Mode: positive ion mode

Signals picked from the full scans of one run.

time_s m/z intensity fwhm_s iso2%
43 481.859 5.6e1 4 -
43 731.742 5.6e1 3 -
43 786.793 3.2e1 3 -
43 110.264 3.2e1 3 -
43 733.745 3.0e1 4 -
43 242.000 3.0e1 3 -
43 115.991 2.9e1 3 -
43 734.732 2.1e1 3 -
43 127.025 1.8e1 3 -
43 157.033 1.4e1 4 -
43 110.309 1.3e1 3 -
43 416.858 6.8e1 3 -
43 385.918 5.8e1 3 -
43 129.032 5.6e1 4 -
43 383.927 5.4e1 3 -
43 410.916 5.3e1 4 -
43 446.834 5.2e1 5 -
43 526.900 4.7e1 4 -
43 398.830 4.6e1 3 -
43 558.828 4.3e1 4 -
43 132.999 3.9e1 5 -
43 513.805 2.1e1 3 -
43 451.903 1.9e1 4 -
43 181.995 1.7e1 3 -
43 584.876 1.5e1 4 -
44 555.852 5.2e1 4 -
44 226.991 3.6e1 3 -
44 123.040 3.4e1 4 -
44 105.005 3.0e1 5 -
44 130.020 3.0e1 5 -
44 153.036 2.3e1 5 -
44 222.911 2.2e1 4 -
47 276.874 4.9e1 3 -
47 1366.352 4.4e1 2 -
47 960.487 6.1e1 2 -
48 1058.434 6.5e1 2 -
48 1060.434 6.1e1 3 -
48 1008.477 5.4e1 3 -
48 1226.355 5.3e1 2 -
48 1049.487 4.4e1 3 -
48 881.556 3.9e1 3 -
48 876.517 5.1e1 3 -
49 209.961 6.8e1 2 -
51 120.066 6.0e1 2 -
51 134.049 4.6e1 5 -
52 222.991 4.7e1 3 -
52 177.061 4.4e1 3 -
52 247.064 1.9e1 2 -
53 197.006 5.6e1 2 -
55 129.055 3.4e1 2 -
56 134.046 5.4e1 6 -
56 351.071 3.3e1 4 -
56 361.136 6.8e1 2 -
56 115.041 5.3e1 2 -
56 259.084 4.9e1 2 -
56 189.036 4.3e1 4 -
56 414.043 3.7e1 4 -
56 1055.311 2.4e1 2 -
56 184.073 1.6e1 7 -
57 264.025 6.0e1 5 -
57 366.114 5.2e1 8 -
57 381.549 5.0e1 3 -
57 541.631 4.4e1 3 -
57 525.657 2.8e1 4 -
57 294.000 2.3e1 4 -
57 106.054 1.4e1 5 -
57 322.081 4.8e1 3 -
57 370.078 3.1e1 3 -
57 475.176 2.4e1 3 -
57 305.143 1.9e1 6 -
58 836.140 3.7e1 3 -
58 775.131 2.7e1 6 -
58 1545.358 2.2e1 4 -
58 797.135 6.7e1 5 -
58 247.048 5.1e1 7 -
58 861.117 3.2e1 4 -
59 455.019 4.7e1 3 -
59 509.021 3.5e1 6 -
59 799.116 3.5e1 5 -
59 332.136 2.0e1 3 -
59 133.060 2.0e1 8 -
59 435.018 1.3e1 7 -
59 433.017 2.8e1 2 -
59 499.117 2.4e1 5 -
59 486.028 1.9e1 4 -
59 561.934 1.3e1 6 -
60 185.010 3.3e1 5 -
60 897.059 3.0e1 4 -
60 876.079 1.5e1 4 -
60 554.973 3.0e1 4 -
61 531.064 2.9e1 7 -
61 305.135 1.6e1 3 -
61 247.042 4.7e1 10 -
61 495.012 4.0e1 4 -
61 230.994 3.0e1 5 -
61 463.055 1.8e1 4 -
62 275.991 5.6e1 13 -
62 157.011 2.7e1 5 -
62 113.966 1.9e1 3 -
63 102.052 1.8e1 8 -
65 264.024 3.0e1 5 -
66 265.018 2.8e1 5 -
66 105.110 1.2e1 7 -
66 127.037 1.9e1 3 -
66 134.049 1.4e1 5 -
67 275.986 3.1e1 5 -
67 157.012 3.0e1 3 -
67 115.041 2.4e1 9 -
67 189.042 2.2e1 5 -
67 129.020 1.2e1 13 -
68 130.052 4.2e1 6 -
68 322.970 3.0e1 6 -
68 393.982 2.8e1 4 -
68 244.983 1.7e1 5 -
69 127.040 2.0e1 3 -
69 113.025 1.3e1 3 -
70 143.030 3.2e1 7 -
70 141.019 1.7e1 4 -
71 147.076 3.5e1 15 -
71 113.963 2.5e1 5 -
72 143.037 2.7e1 5 -
72 185.003 1.9e1 3 -
73 128.953 2.9e1 9 -
73 396.029 2.4e1 6 -
73 125.023 2.2e1 7 -
73 275.995 3.6e1 10 -
74 158.960 2.8e1 7 -
74 247.046 1.9e1 6 -
75 141.959 3.7e1 16 -
75 189.037 2.0e1 5 -
76 277.098 4.4e1 3 -
76 130.049 3.7e1 10 -
76 143.961 1.5e1 10 -
77 152.061 2.6e1 6 -
77 396.027 2.2e1 5 -
78 189.042 3.5e1 6 -
78 101.023 1.6e1 4 -
79 136.060 4.5e1 2 -
79 261.054 2.0e1 2 -
79 116.071 1.4e1 8 -
80 130.968 3.2e1 16 -
82 158.964 3.6e1 14 -
82 128.956 2.4e1 7 -
82 465.984 2.0e1 5 -
82 113.964 3.5e1 11 -
82 134.045 1.3e1 5 -
83 128.952 2.8e1 10 -
83 114.966 1.2e1 5 -
83 189.040 2.2e1 4 -
84 104.057 2.4e1 6 -
84 141.019 1.3e1 3 -
84 269.970 2.3e1 4 -
84 151.066 1.7e1 4 -
85 157.014 3.5e1 7 -
85 175.022 2.6e1 6 -
85 123.054 1.8e1 2 -
85 303.971 1.5e1 5 -
85 271.967 1.5e1 5 -
85 317.922 1.5e1 5 -
86 104.053 3.9e1 5 -
86 433.965 1.5e1 4 -
86 450.979 2.6e1 3 -
86 175.025 2.3e1 5 -
87 419.968 3.1e1 3 -
88 335.945 3.0e1 4 -
88 406.986 1.5e1 5 -
89 462.977 6.4e1 5 -
89 307.083 3.1e1 5 -
89 125.025 5.9e1 6 -
89 461.970 5.1e1 3 -
89 185.007 3.1e1 4 -
89 228.051 2.3e1 5 -
90 450.984 6.6e1 3 -
90 141.018 5.5e1 4 -
90 125.023 5.5e1 5 -
90 227.017 5.3e1 3 -
90 143.033 5.2e1 8 -
90 451.995 2.8e1 6 -
90 123.008 2.2e1 6 -
90 243.997 2.2e1 5 -
90 452.983 3.2e1 5 -
90 187.022 2.2e1 3 -
90 114.074 1.3e1 8 -
91 147.029 4.0e1 2 -
91 431.941 1.7e1 5 -
91 589.067 1.7e1 10 -
91 175.021 3.8e1 5 -
91 347.978 1.5e1 5 -
92 230.991 4.7e1 7 -
92 391.981 3.4e1 3 -
92 115.038 1.7e1 6 -
92 223.069 1.3e1 3 -
92 263.959 4.5e1 6 -
92 409.026 2.7e1 6 -
93 157.015 6.5e1 3 -
93 111.007 6.0e1 7 -
93 683.904 2.0e1 4 -
93 187.109 1.4e1 5 -
93 201.956 4.2e1 5 -
94 406.140 1.6e1 5 -
